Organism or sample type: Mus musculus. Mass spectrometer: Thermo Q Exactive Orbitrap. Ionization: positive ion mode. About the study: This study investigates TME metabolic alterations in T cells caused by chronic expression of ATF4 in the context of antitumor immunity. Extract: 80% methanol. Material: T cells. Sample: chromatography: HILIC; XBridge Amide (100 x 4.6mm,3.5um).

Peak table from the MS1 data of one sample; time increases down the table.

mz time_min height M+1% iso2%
66.034 13.85 3.2e4 - -
244.165 13.85 3.0e4 - -
136.087 13.88 3.1e4 - -
148.087 13.91 3.1e4 - -
146.171 13.91 2.9e4 - -
272.241 13.94 5.3e4 - -
262.907 13.94 4.0e4 - -
203.158 13.94 3.9e4 - -
119.090 13.97 8.5e5 5 -
132.113 13.97 6.6e4 - -
133.110 13.97 3.8e4 - -
74.096 13.99 6.7e5 - -
133.099 13.99 2.5e5 - -
257.222 13.99 2.3e5 - -
166.080 13.99 5.6e4 - -
201.168 13.99 4.5e4 - -
270.254 13.99 3.4e4 - -
118.100 13.99 2.9e4 - -
121.069 13.99 2.8e4 - -
173.078 14.02 4.4e4 - -
70.065 14.05 1.8e5 - -
146.159 14.05 4.0e4 - -
230.186 14.05 2.9e4 - -
141.139 14.05 2.8e4 - -
132.097 14.08 6.9e5 - -
541.024 14.08 2.7e5 - -
118.082 14.08 1.6e5 - -
132.085 14.08 1.3e5 - -
567.961 14.08 1.1e5 - -
589.942 14.08 4.9e4 - -
177.102 14.08 3.0e4 - -
132.108 14.11 4.4e5 - -
82.053 14.11 1.2e5 - -
118.092 14.11 9.8e4 - -
561.952 14.11 8.1e4 - -
208.108 14.11 6.6e4 - -
236.122 14.11 6.4e4 - -
583.935 14.11 5.4e4 - -
142.086 14.11 3.9e4 - -
605.916 14.11 3.6e4 - -
67.029 14.11 3.4e4 - -
191.118 14.11 3.0e4 - -
74.096 14.13 6.8e5 - -
545.980 14.13 3.3e5 13 -
132.119 14.13 1.1e5 - -
139.097 14.13 6.0e4 - -
342.180 14.13 4.3e4 - -
132.143 14.16 5.0e4 - -
542.027 14.16 3.3e4 - -
211.107 14.16 3.1e4 - -
684.252 14.16 2.9e4 - -
118.082 14.19 1.5e5 - -
157.153 14.19 6.3e4 - -
166.079 14.19 6.0e4 - -
434.312 14.19 5.1e4 - -
143.154 14.19 3.3e4 - -
152.082 14.19 3.2e4 - -
166.053 14.19 3.2e4 - -
165.113 14.22 4.6e4 - -
133.060 14.22 3.3e4 - -
148.116 14.25 1.9e5 - -
214.118 14.25 4.2e4 - -
272.150 14.25 3.3e4 - -
173.165 14.27 2.0e5 - -
393.285 14.27 1.3e5 - -
131.090 14.27 7.7e4 - -
184.133 14.27 3.0e4 - -
168.113 14.27 2.9e4 - -
122.071 14.27 2.8e4 - -
230.140 14.30 4.4e5 - -
189.179 14.30 1.6e5 - -
182.081 14.30 1.4e5 - -
132.061 14.30 5.0e4 - -
165.138 14.30 4.0e4 - -
96.064 14.30 3.2e4 - -
202.123 14.30 3.0e4 - -
164.092 14.33 1.7e5 - -
176.139 14.33 5.8e4 - -
286.248 14.33 2.8e4 - -
279.254 14.36 4.9e4 - -
140.107 14.36 3.3e4 - -
76.039 14.39 2.7e5 - -
133.099 14.39 2.3e5 - -
106.050 14.39 1.1e5 - -
238.862 14.39 3.1e4 - -
202.886 14.41 4.1e4 - -
240.925 14.41 3.4e4 - -
83.063 14.44 2.8e4 - -
108.068 14.50 3.2e4 - -
88.076 14.53 4.6e5 - -
132.098 14.55 4.7e5 - -
112.050 14.55 4.4e4 - -
132.119 14.58 1.2e5 - -
118.082 14.58 1.2e5 - -
211.107 14.58 3.3e4 - -
133.110 14.58 3.0e4 - -
216.122 14.58 3.0e4 - -
134.106 14.61 3.1e5 - -
180.904 14.61 1.3e5 - -
132.122 14.61 7.4e4 - -
166.093 14.61 4.2e4 - -
166.053 14.61 3.2e4 - -
168.065 14.61 2.8e4 - -
132.124 14.64 5.9e4 - -
289.186 14.64 5.5e4 - -
200.103 14.67 7.1e4 - -
139.097 14.67 5.9e4 - -
146.171 14.67 3.6e4 - -
165.138 14.67 3.3e4 - -
154.159 14.67 2.8e4 - -
118.083 14.69 1.1e5 - -
146.925 14.69 3.4e4 - -
132.085 14.72 1.3e5 - -
216.880 14.75 2.8e4 - -
132.097 14.81 5.7e5 - -
118.082 14.81 1.2e5 - -
166.080 14.84 4.7e4 - -
156.081 14.84 2.8e4 - -
134.071 14.86 3.6e4 - -
144.047 14.86 3.0e4 - -
210.123 14.89 3.0e4 - -
132.118 14.92 1.4e5 - -
156.065 14.92 9.6e4 - -
139.097 14.92 5.5e4 - -
202.191 14.92 3.0e4 - -
118.101 14.92 3.0e4 - -
230.186 14.92 2.8e4 - -
294.854 14.92 2.8e4 - -
159.168 14.95 7.0e4 - -
147.076 14.98 1.1e5 - -
190.118 14.98 3.5e4 - -
149.128 14.98 3.1e4 - -
202.122 14.98 2.9e4 - -
197.092 14.98 2.9e4 - -
183.124 15.00 3.5e4 - -
166.093 15.09 4.5e4 - -
192.039 15.09 2.8e4 - -
242.642 15.12 1.7e5 26 -
484.276 15.12 1.0e5 31 -
158.117 15.12 9.3e4 - -
209.103 15.12 8.0e4 - -
132.061 15.12 5.3e4 - -
132.143 15.12 5.1e4 - -
163.086 15.12 3.0e4 - -
230.149 15.12 2.9e4 - -
245.233 15.14 4.5e4 - -
203.158 15.14 3.6e4 - -
137.065 15.14 3.4e4 - -
140.070 15.14 3.4e4 - -
155.154 15.14 3.1e4 - -
176.118 15.14 2.8e4 - -
118.082 15.17 1.1e5 - -
211.191 15.17 3.2e4 - -
214.191 15.20 3.4e4 - -
213.207 15.28 3.3e4 - -
129.102 15.31 8.5e5 - -
74.096 15.31 7.2e5 - -
75.055 15.31 1.2e5 - -
231.124 15.31 4.7e4 - -
133.110 15.31 3.5e4 - -
193.097 15.31 2.8e4 - -
130.050 15.34 1.4e5 - -
170.057 15.34 1.4e5 - -
308.217 15.34 5.4e4 - -
166.093 15.34 4.2e4 - -
431.387 15.34 4.2e4 - -
216.122 15.34 3.2e4 - -
132.078 15.34 3.1e4 - -
216.880 15.34 2.9e4 - -
132.098 15.37 5.3e5 - -
184.108 15.37 6.8e4 - -
220.133 15.37 4.7e4 - -
166.080 15.37 4.4e4 - -
257.233 15.37 2.9e4 - -
144.982 15.37 2.9e4 - -
272.150 15.37 2.8e4 - -
118.082 15.40 1.3e5 - -
131.081 15.40 9.4e4 - -
231.170 15.40 9.0e4 - -
60.045 15.43 6.6e5 - -
156.042 15.43 1.8e5 - -
140.107 15.43 4.2e4 - -
142.026 15.43 3.2e4 - -
116.071 15.45 8.2e5 8 -
140.070 15.45 3.8e4 - -
74.096 15.48 6.7e5 - -
399.144 15.48 1.8e5 22 -
205.097 15.48 7.4e4 - -
190.144 15.48 3.0e4 - -
140.143 15.51 1.1e5 - -
133.079 15.51 4.8e4 - -
294.854 15.51 2.9e4 - -
157.163 15.54 1.8e5 - -
181.097 15.57 7.8e4 - -
141.139 15.57 3.3e4 - -
118.101 15.57 2.8e4 - -
132.061 15.59 4.9e4 - -
170.092 15.59 3.5e4 - -
112.076 15.59 3.4e4 - -
272.185 15.59 3.4e4 - -
